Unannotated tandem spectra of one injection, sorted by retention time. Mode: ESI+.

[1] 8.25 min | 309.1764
m/e       abundance
84.0819   100
76.0231   70
130.0517  60
128.0735  48
208.0668  36
225.1314  36
58.9984   24
81.0339   24
97.0314   24
110.0644  24
111.0456  24
116.0199  24
144.0178  24
147.0884  24
163.0274  24
164.1130  24
170.0714  24
180.0576  24
187.1392  24
238.0783  24
256.1242  24
273.1219  24

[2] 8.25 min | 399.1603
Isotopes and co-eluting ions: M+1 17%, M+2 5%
m/e       abundance
250.1031  100
136.0656  52
97.0300   36
102.0563  21
298.1067  9
56.0514   5

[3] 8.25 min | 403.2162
m/e       abundance
250.1009  100
136.0607  62
258.2021  62
97.0314   46
102.0577  46
298.1116  46
305.0402  46
149.1666  31
157.0169  31
187.1142  31
228.9664  31
288.1648  31
349.1943  31
42.0343   15
43.9378   15
70.9246   15
74.0256   15
90.1116   15
103.0283  15
140.0368  15
165.9364  15
185.0400  15

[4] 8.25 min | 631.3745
m/e       abundance
70.0644   100
147.1191  75
84.0819   50
86.0977   50
169.1434  50
189.1305  50
197.1338  50
213.0959  50
436.2607  50
157.0891  25
170.1392  25
185.7882  25
186.0795  25
195.0811  25
200.8768  25
204.0282  25
212.0775  25
217.0883  25
240.1036  25
256.8850  25
258.1954  25
268.1650  25

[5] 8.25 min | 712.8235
m/e       abundance
106.0515  100
70.0656   67
261.8257  67
667.8268  67
136.0755  33
175.1526  33
182.9127  33
184.0739  33
187.0797  33
226.1194  33
240.1428  33
252.1409  33
258.0938  33
269.7692  33
327.1268  33
336.1791  33
367.1622  33
389.6815  33
392.6779  33
396.2198  33
404.8687  33
428.0629  33

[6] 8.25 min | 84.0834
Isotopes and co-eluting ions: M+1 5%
m/e       abundance
56.0504   100
42.0370   49
84.0870   49
41.0425   16
43.0204   16
53.0059   16
55.0563   16
67.0600   16
68.0499   16
69.0541   16
43.9825   14
45.9797   14
50.9000   14
57.0576   14
58.9326   14
61.9468   14
62.9831   14
65.0396   14
65.8890   14
71.9926   14
72.9582   14
74.0752   14

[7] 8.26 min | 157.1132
m/e       abundance
84.0844   100
111.0782  82
94.0492   28
83.0618   26
110.0748  13
56.0493   10
57.0523   9
67.0554   9
81.0491   7
82.0581   7
93.0515   7
96.0661   7
68.0511   5

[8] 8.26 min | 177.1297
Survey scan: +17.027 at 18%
m/e       abundance
70.0656   100
158.9547  48
71.0703   42
78.9862   31
134.1023  31
140.9430  31
72.0738   19
111.0767  19
56.0514   12
60.0600   12
61.0585   12
83.0605   12
84.0612   12
118.0816  12
43.0222   6
85.0848   6
94.0506   6
102.0947  6
103.0626  6
114.0963  6
132.1080  6
155.0245  6

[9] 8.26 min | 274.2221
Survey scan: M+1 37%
m/e       abundance
144.1106  100
70.0680   67
74.0607   67
158.9547  67
67.0531   33
78.9862   33
84.0870   33
86.0143   33
96.0455   33
98.9791   33
102.0606  33
112.1145  33
128.1101  33
131.0569  33
137.0214  33
146.8924  33
147.0713  33
171.0000  33
182.1133  33
186.1850  33
192.9571  33
199.0822  33

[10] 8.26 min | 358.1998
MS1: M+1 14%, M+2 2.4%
m/e       abundance
184.0796  100
175.1265  12
86.1003   6

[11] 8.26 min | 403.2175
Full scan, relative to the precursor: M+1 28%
m/e       abundance
258.1909  100
184.0835  95
72.0833   34
332.1406  34
70.0680   22
175.1247  22
236.2344  22
305.0353  22
357.2368  22
359.2265  22
71.0762   11
75.8933   11
84.9281   11
109.0186  11
124.9925  11
129.0232  11
148.9950  11
156.1535  11
166.0215  11
181.0793  11
187.0873  11
195.9929  11

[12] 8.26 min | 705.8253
m/e       abundance
86.0990   100
88.1071   100
102.0577  100
129.1062  100
40.0465   50
70.0656   50
73.9192   50
88.8977   50
104.0522  50
108.0713  50
114.0603  50
130.0870  50
215.1483  50
223.2754  50
239.9098  50
245.0988  50
249.8720  50
258.1886  50
274.1169  50
277.0284  50
302.9036  50
316.1607  50

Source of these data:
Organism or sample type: Homo sapiens
Mass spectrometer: ABI Sciex 6600 TripleTOF
Preparation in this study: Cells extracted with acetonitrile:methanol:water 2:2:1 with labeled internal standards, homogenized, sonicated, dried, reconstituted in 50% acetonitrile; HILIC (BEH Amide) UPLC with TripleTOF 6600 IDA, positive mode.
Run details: strain: MCF-7; genotype: YEATS7 knockdown; material: breast cancer cells; sample source: MCF-7 cell
Project: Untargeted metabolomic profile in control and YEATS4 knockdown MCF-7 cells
